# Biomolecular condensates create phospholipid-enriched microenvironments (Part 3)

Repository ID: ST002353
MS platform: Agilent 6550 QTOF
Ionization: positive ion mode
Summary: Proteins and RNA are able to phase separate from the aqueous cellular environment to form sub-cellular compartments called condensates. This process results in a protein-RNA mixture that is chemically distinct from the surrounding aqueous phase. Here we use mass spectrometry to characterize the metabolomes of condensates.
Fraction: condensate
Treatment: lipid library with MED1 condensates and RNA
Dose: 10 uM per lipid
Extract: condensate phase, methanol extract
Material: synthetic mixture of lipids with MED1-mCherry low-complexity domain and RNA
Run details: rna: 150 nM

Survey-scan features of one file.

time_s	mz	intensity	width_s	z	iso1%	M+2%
36	308.117	5.4e5	6	1	18	-
36	346.010	3.0e5	3	-	-	-
36	251.237	3.0e5	25	1	18	-
36	638.101	2.8e5	5	1	26	-
36	420.332	1.7e5	43	1	27	-
36	237.221	1.6e5	23	-	-	-
36	329.096	1.3e5	4	-	-	-
36	317.056	1.1e5	4	-	-	-
36	674.463	1.1e5	3	-	-	-
36	338.342	1.1e5	5	-	-	-
36	291.266	1.0e5	22	-	-	-
36	225.149	9.9e4	43	-	-	-
36	321.315	9.4e4	42	-	-	-
36	149.023	9.0e4	42	-	-	-
36	263.236	8.9e4	38	-	-	-
36	277.252	8.8e4	13	-	-	-
36	249.221	6.8e4	24	-	-	-
36	129.066	6.5e4	18	-	-	-
36	371.316	6.0e4	42	-	-	-
36	265.252	5.4e4	5	-	-	-
37	321.130	5.0e5	20	1	14	-
37	930.192	2.8e5	16	1	38	11
37	325.201	2.1e5	42	-	-	-
37	311.186	1.6e5	20	-	-	-
37	221.117	1.6e5	42	-	-	-
37	223.206	1.3e5	33	-	-	-
37	249.108	1.1e5	11	-	-	-
37	419.088	9.7e4	11	-	-	-
37	292.114	9.0e4	18	-	-	-
37	609.146	8.2e4	9	-	-	-
37	229.097	4.9e4	10	-	-	-
37	279.160	4.7e4	43	-	-	-
37	213.185	4.1e4	43	-	-	-
38	315.081	7.4e5	16	1	12	-
39	901.237	1.1e5	16	1	32	-
40	293.175	3.1e6	43	1	14	-
40	351.227	6.6e4	19	-	-	-
40	168.102	4.9e4	18	-	-	-
41	238.116	9.3e4	42	-	-	-
42	89.071	6.2e4	25	-	-	-
43	260.166	9.0e4	42	-	-	-
43	331.054	5.8e4	16	-	-	-
45	132.066	7.6e4	27	-	-	-
46	293.100	2.2e7	34	1	16	3
46	235.093	2.1e5	17	-	-	-
46	295.184	5.9e4	17	-	-	-
47	371.075	1.3e5	16	-	-	-
48	189.087	2.6e5	12	-	-	-
48	160.060	2.4e5	28	-	-	-
48	187.072	1.3e5	13	-	-	-
48	159.077	1.2e5	14	-	-	-
48	131.082	7.8e4	14	-	-	-
48	143.082	4.5e4	15	-	-	-
49	247.093	6.3e4	24	-	-	-
52	773.587	1.9e5	10	1	63	18
52	209.156	4.8e4	42	-	-	-
52	307.300	4.8e4	32	-	-	-
52	269.247	4.7e4	42	-	-	-
53	353.233	5.7e4	42	-	-	-
53	241.216	4.9e4	43	-	-	-
54	227.200	4.3e4	42	-	-	-
56	277.181	7.2e4	42	-	-	-
57	294.206	4.8e5	42	1	20	-
57	266.212	1.0e5	40	-	-	-
57	335.011	8.0e4	14	-	-	-
57	312.212	5.3e4	22	-	-	-
57	491.292	4.1e4	10	-	-	-
57	432.238	4.0e4	40	-	-	-
59	903.379	3.9e4	16	1	60	-
60	408.369	8.2e4	11	1	34	-
60	475.298	7.2e4	17	1	32	-
60	336.314	7.0e4	12	1	30	-
60	319.286	4.5e4	13	-	-	-
60	416.268	4.4e4	11	-	-	-
60	364.342	4.2e4	12	-	-	-
61	380.337	1.3e5	12	1	31	-
61	460.294	1.3e5	11	1	24	-
61	674.463	1.1e5	18	1	46	-
61	488.320	1.0e5	11	1	26	-
61	792.629	8.1e4	19	1	59	-
61	492.324	5.8e4	17	1	30	-
62	452.395	1.5e5	12	1	29	-
62	532.353	1.0e5	16	1	35	-
62	363.311	5.1e4	11	-	-	-
63	424.364	2.4e5	11	1	26	-
63	415.212	1.0e5	40	-	-	-
63	165.054	5.2e4	40	-	-	-
63	326.203	5.1e4	42	-	-	-
64	496.421	2.5e5	11	1	29	-
64	297.242	4.6e4	42	-	-	-
64	241.181	4.5e4	42	-	-	-
64	510.437	4.2e4	11	-	-	-
65	310.202	8.8e5	40	-	-	-
65	468.390	3.7e5	11	1	27	5
65	311.197	2.1e5	23	-	-	-
65	292.191	9.3e4	40	-	-	-
65	219.138	4.4e4	40	-	-	-
65	548.347	4.4e4	11	-	-	-
65	283.226	4.0e4	42	-	-	-
65	311.257	3.9e4	42	-	-	-
66	540.447	2.5e5	9	1	29	-
66	238.144	7.9e4	40	-	-	-
66	354.229	6.8e4	27	-	-	-
66	335.331	5.7e4	42	-	-	-
67	60.043	8.8e4	45	-	-	-
67	255.232	4.2e4	42	-	-	-
67	154.086	4.2e4	40	-	-	-
68	237.113	6.1e5	42	-	-	-
68	220.170	1.1e5	42	1	21	-
68	269.211	4.7e4	42	-	-	-
68	207.065	3.9e4	24	-	-	-
69	512.416	3.8e5	8	1	28	6
69	565.275	1.4e5	14	1	35	10
69	209.117	7.9e4	42	1	21	-
69	582.301	6.1e4	14	1	38	-
69	592.373	4.9e4	8	-	-	-
69	250.987	4.8e4	11	-	-	-
69	59.059	4.6e4	17	-	-	-
69	255.195	4.6e4	42	-	-	-
70	584.474	2.1e5	7	1	36	-
70	664.440	4.6e4	4	-	-	-
71	504.325	3.0e6	11	1	29	5
71	487.298	5.8e5	10	1	30	-
71	545.351	4.3e5	6	1	37	7
71	556.443	3.6e5	5	1	31	-
71	600.469	2.8e5	4	-	-	-
71	628.500	2.0e5	4	-	-	-
71	973.588	9.4e4	3	1	61	-
71	636.399	7.2e4	5	-	-	-
71	623.328	3.9e4	10	-	-	-
72	644.495	1.3e5	4	-	-	-
72	672.526	8.8e4	4	-	-	-
73	688.521	4.6e4	4	-	-	-
73	368.255	4.1e4	40	-	-	-
74	315.081	6.9e5	18	1	11	-
74	406.234	6.4e4	4	-	-	-
74	930.191	6.1e4	4	-	-	-
75	189.087	8.6e4	5	-	-	-
76	927.426	1.6e5	5	1	60	-
77	869.375	3.2e6	7	1	57	17
77	853.378	6.2e4	5	-	-	-
78	1177.459	1.9e5	12	1	67	24
78	801.553	1.4e5	8	1	55	15
80	663.455	2.7e6	8	1	44	10
80	885.370	1.4e6	8	1	56	17
80	902.395	3.6e5	8	1	61	17
80	680.480	1.5e5	7	1	47	13
80	721.507	6.5e4	8	1	52	15
80	1344.574	5.5e4	6	2	196	-
81	654.332	2.7e5	6	1	36	8
81	637.305	1.1e5	6	1	33	7
82	531.408	2.6e5	6	1	33	10
82	420.332	1.4e5	5	-	-	-
82	391.284	1.1e5	6	-	-	-
82	473.318	1.1e5	5	1	39	-
83	149.023	5.4e4	6	-	-	-
84	502.318	1.5e6	5	1	30	6
84	485.291	1.4e6	6	1	29	6
84	543.344	1.3e5	8	1	39	-
84	337.201	8.0e4	6	-	-	-
84	579.498	4.3e4	4	-	-	-
85	452.323	1.2e6	6	1	23	4
85	392.255	3.1e5	6	-	-	-
85	133.101	3.9e4	5	-	-	-
86	366.373	5.9e4	10	-	-	-
87	393.288	2.0e7	9	1	28	3
87	376.261	9.0e6	9	1	21	3
87	751.514	1.7e6	6	1	44	11
87	226.181	6.7e5	8	1	15	-
87	768.540	4.5e5	6	1	45	11
87	434.313	2.5e5	6	1	29	-
87	244.192	2.5e5	8	1	15	-
87	208.170	1.1e5	10	-	-	-
87	773.495	1.1e5	6	1	46	-
87	198.186	7.4e4	9	-	-	-
87	421.319	7.0e4	9	-	-	-
88	338.343	5.5e6	13	1	21	3
88	675.678	6.5e5	7	1	52	12
88	398.242	1.7e5	10	-	-	-
88	209.155	8.6e4	13	-	-	-
88	191.143	4.1e4	8	-	-	-
90	415.212	3.0e5	7	1	26	-
90	352.322	2.8e5	7	1	25	-
90	399.250	2.1e5	8	1	20	-
90	432.239	1.3e5	10	1	25	-
90	354.337	1.0e5	7	1	25	-
90	310.311	7.9e4	8	-	-	-
90	418.389	6.4e4	7	-	-	-
91	311.188	1.8e5	5	-	-	-
91	370.296	1.6e5	6	1	25	-
91	387.192	1.2e5	9	1	21	-
91	334.311	5.7e4	13	-	-	-
91	284.295	4.2e4	6	-	-	-
91	473.264	4.0e4	9	-	-	-
92	336.327	4.1e5	7	1	24	-
92	462.416	2.4e5	6	1	27	-
92	436.401	9.9e4	4	-	-	-
92	350.325	9.8e4	4	-	-	-
92	464.430	6.1e4	6	-	-	-
92	333.301	5.4e4	7	-	-	-
93	414.323	8.2e5	4	1	26	4
93	298.275	2.7e5	4	-	-	-
93	397.296	1.4e5	4	-	-	-
93	422.385	7.2e4	4	-	-	-
93	370.329	6.8e4	9	-	-	-
93	277.181	5.7e4	6	-	-	-
93	368.317	5.4e4	7	-	-	-
93	394.351	4.3e5	6	-	-	-
93	508.455	1.4e5	5	1	32	-
94	506.440	4.0e5	5	1	29	-
94	472.362	8.7e4	6	1	29	-
95	458.346	2.6e6	5	1	23	4
95	438.376	5.3e5	7	1	37	7
95	480.423	2.1e5	5	1	30	-
95	466.407	1.5e5	4	1	32	-
95	478.407	4.0e4	5	-	-	-
96	452.392	1.6e5	4	1	26	-
96	536.414	6.2e4	4	-	-	-
96	281.264	5.9e4	9	-	-	-
96	444.330	5.8e4	4	-	-	-
96	160.056	4.9e4	5	-	-	-
98	228.192	1.1e6	5	1	13	1
98	293.174	8.3e5	11	1	16	-
98	438.378	8.0e5	7	1	25	5
98	550.467	4.5e5	4	1	31	-
98	310.199	4.3e5	7	1	19	-
98	279.091	2.1e5	4	1	20	-
98	552.481	2.1e5	4	1	32	-
98	516.388	1.1e5	5	1	29	-
98	420.331	8.5e4	8	-	-	-
98	214.177	6.9e4	5	-	-	-
98	211.168	6.1e4	8	-	-	-
98	209.114	4.2e4	5	-	-	-
98	260.164	4.0e4	9	-	-	-
98	471.377	3.9e4	5	-	-	-
98	502.373	3.0e6	4	1	28	5
98	424.361	2.8e5	4	1	26	-
98	524.451	2.5e5	4	1	29	-
98	439.378	1.3e5	16	1	29	-
98	507.327	5.3e4	5	-	-	-
99	181.025	2.4e6	5	1	5	-
99	518.360	3.1e5	4	1	30	-
99	510.435	1.7e5	5	1	30	-
99	496.420	1.5e5	4	1	27	-
99	488.357	7.3e4	4	-	-	-
99	1101.318	5.4e4	4	-	-	-
99	1071.795	5.0e4	4	2	118	-
99	1042.774	4.9e4	4	2	125	-
99	984.731	4.4e4	4	-	-	-
99	1013.752	4.2e4	4	-	-	-
99	720.540	4.2e4	4	-	-	-
99	381.986	4.2e4	12	-	-	-
99	739.889	4.1e4	4	3	131	-
100	482.405	8.5e5	4	1	26	5
100	594.493	3.2e5	4	1	36	-
100	468.389	2.5e5	3	-	-	-
100	596.508	2.4e5	4	-	-	-
100	239.078	2.1e5	4	-	-	-
100	434.311	1.2e5	15	-	-	-
100	560.415	9.0e4	4	-	-	-
100	402.320	4.3e4	5	-	-	-
101	546.400	2.0e6	4	1	30	6
101	590.426	1.3e6	3	1	34	-
101	526.431	8.1e5	4	1	29	-
101	512.415	2.2e5	3	-	-	-
101	568.477	1.7e5	4	-	-	-
101	554.462	1.4e5	4	-	-	-
101	540.446	1.3e5	4	-	-	-
102	634.452	6.9e5	4	1	35	-
102	343.258	5.3e5	4	1	20	-
102	570.457	5.0e5	4	1	34	-
102	684.561	1.6e5	3	-	-	-
102	728.587	1.6e5	3	-	-	-
102	556.441	1.5e5	4	-	-	-
102	603.534	1.4e5	8	1	44	-
102	575.503	1.1e5	5	1	40	-
102	154.086	9.6e4	32	-	-	-
102	549.487	9.0e4	7	-	-	-
102	584.471	7.5e4	3	-	-	-
102	628.498	5.4e4	4	-	-	-
103	551.503	3.3e5	12	1	38	7
103	614.483	3.2e5	5	1	34	-
103	577.518	8.2e4	10	1	38	-
103	700.556	6.6e4	4	-	-	-
103	220.168	6.2e4	10	-	-	-
103	257.221	4.9e4	3	-	-	-
104	315.081	6.4e6	34	1	10	2
104	678.479	2.9e5	5	1	37	10
104	331.054	1.2e5	26	1	13	-
104	772.615	1.1e5	5	1	53	-
104	600.468	7.6e4	6	1	32	-
105	410.266	2.2e5	6	1	20	-
105	393.242	7.2e4	4	1	22	-
106	652.418	4.7e4	8	1	35	-
107	658.511	2.4e5	5	1	36	-
107	744.584	6.9e4	5	-	-	-
108	722.506	1.9e5	4	1	41	-
108	816.641	1.2e5	5	1	46	-
108	644.495	6.4e4	4	-	-	-
110	702.536	1.2e5	7	1	38	-
110	150.988	5.3e4	15	-	-	-
113	860.667	4.9e4	13	1	50	-
114	766.533	4.5e4	11	1	49	-
115	255.159	4.2e4	20	-	-	-
116	321.129	4.2e4	22	-	-	-
117	221.117	1.1e5	20	1	16	-
117	277.182	5.8e4	22	-	-	-
118	308.207	1.3e5	18	1	26	-
118	325.201	1.1e5	63	1	30	-
118	291.181	6.0e4	20	-	-	-
118	321.315	4.7e4	18	1	29	-
119	351.227	7.5e4	32	1	23	-
119	292.191	6.8e4	63	-	-	-
119	773.589	6.3e4	105	1	64	23
119	238.144	5.9e4	60	-	-	-
119	354.229	4.6e4	57	1	24	-
119	165.054	4.0e4	62	-	-	-
120	311.192	1.8e5	59	-	-	-
120	244.191	1.2e5	33	1	16	-
120	746.563	4.6e4	19	1	45	-
120	276.195	4.4e4	46	-	-	-
123	254.051	6.0e4	19	-	-	-
126	792.629	1.1e5	41	1	57	18
126	218.102	5.5e4	16	-	-	-
128	146.081	1.8e5	13	1	10	-
132	250.987	1.3e5	38	-	-	-
134	168.102	5.3e4	8	-	-	-
135	516.209	9.5e4	12	1	27	12
136	466.176	7.1e4	8	-	-	-
136	590.207	6.9e4	7	1	34	-
136	573.181	6.9e4	7	1	32	-
137	551.505	8.5e5	13	1	38	7
137	603.535	2.0e5	13	1	43	10
137	577.519	1.4e5	13	1	40	11
137	575.504	9.0e4	12	1	38	-
137	549.488	7.5e4	12	1	40	-
137	740.544	7.3e4	11	1	41	12
137	792.577	6.1e4	10	1	47	15
137	407.256	5.3e4	9	1	28	-
137	449.149	3.8e4	9	-	-	-
138	526.314	1.2e5	16	1	26	-
138	116.070	5.0e4	17	-	-	-
138	439.379	3.9e4	18	1	35	-
140	313.274	2.0e5	17	1	24	-
140	595.286	9.7e4	12	1	29	-
141	208.169	1.1e5	37	-	-	-
141	276.268	4.8e4	14	1	24	-
142	573.304	1.1e5	18	1	30	-
142	378.239	4.0e4	6	-	-	-
143	555.295	1.0e6	17	1	27	6
143	248.237	6.6e4	9	1	21	-
143	537.283	6.5e4	17	1	29	-
144	262.252	3.9e4	9	-	-	-
145	360.362	1.2e5	5	1	28	-
145	220.206	5.3e4	6	-	-	-
145	234.221	4.1e4	7	-	-	-
146	674.463	6.6e4	49	1	47	-
146	332.331	4.6e4	5	-	-	-
147	292.115	5.3e4	31	-	-	-
147	312.326	4.1e4	4	-	-	-
148	250.143	4.3e4	5	-	-	-
148	284.295	4.1e4	5	-	-	-
149	219.137	4.5e4	55	-	-	-
150	266.211	9.0e4	7	-	-	-
150	262.180	6.4e4	5	-	-	-
150	219.174	6.2e4	4	-	-	-
151	279.207	1.5e5	4	-	-	-
154	160.061	1.5e5	30	-	-	-
154	206.102	5.1e4	18	-	-	-
155	293.100	1.7e7	30	1	13	2
155	307.114	1.4e5	27	-	-	-
155	187.072	1.3e5	23	-	-	-
155	132.066	5.5e4	29	-	-	-
155	295.199	4.9e4	4	-	-	-
156	310.202	5.1e5	63	-	-	-
157	144.066	1.8e5	12	-	-	-
157	162.076	1.1e5	11	1	19	-
158	277.186	5.3e4	18	-	-	-
159	294.206	2.8e5	61	1	18	-
159	321.130	1.1e5	25	-	-	-
159	151.097	4.6e4	16	-	-	-
160	293.174	2.2e6	27	1	15	2
160	237.113	4.8e5	27	1	15	-
160	235.093	2.2e5	20	-	-	-
160	251.237	7.7e4	26	-	-	-
160	209.118	6.4e4	32	-	-	-
160	225.149	4.7e4	27	-	-	-
161	371.076	7.4e4	21	-	-	-
161	100.039	5.1e4	13	-	-	-
161	746.563	4.2e4	23	-	-	-
162	164.038	5.8e4	13	-	-	-
164	131.082	7.0e4	21	-	-	-
164	247.093	4.9e4	26	-	-	-
164	143.082	4.4e4	22	-	-	-
164	223.206	4.2e4	25	-	-	-
166	176.092	1.7e5	12	-	-	-
166	158.082	1.2e5	12	-	-	-
167	192.087	1.2e5	11	-	-	-
168	174.076	1.1e5	10	-	-	-
168	420.332	5.6e4	69	-	-	-
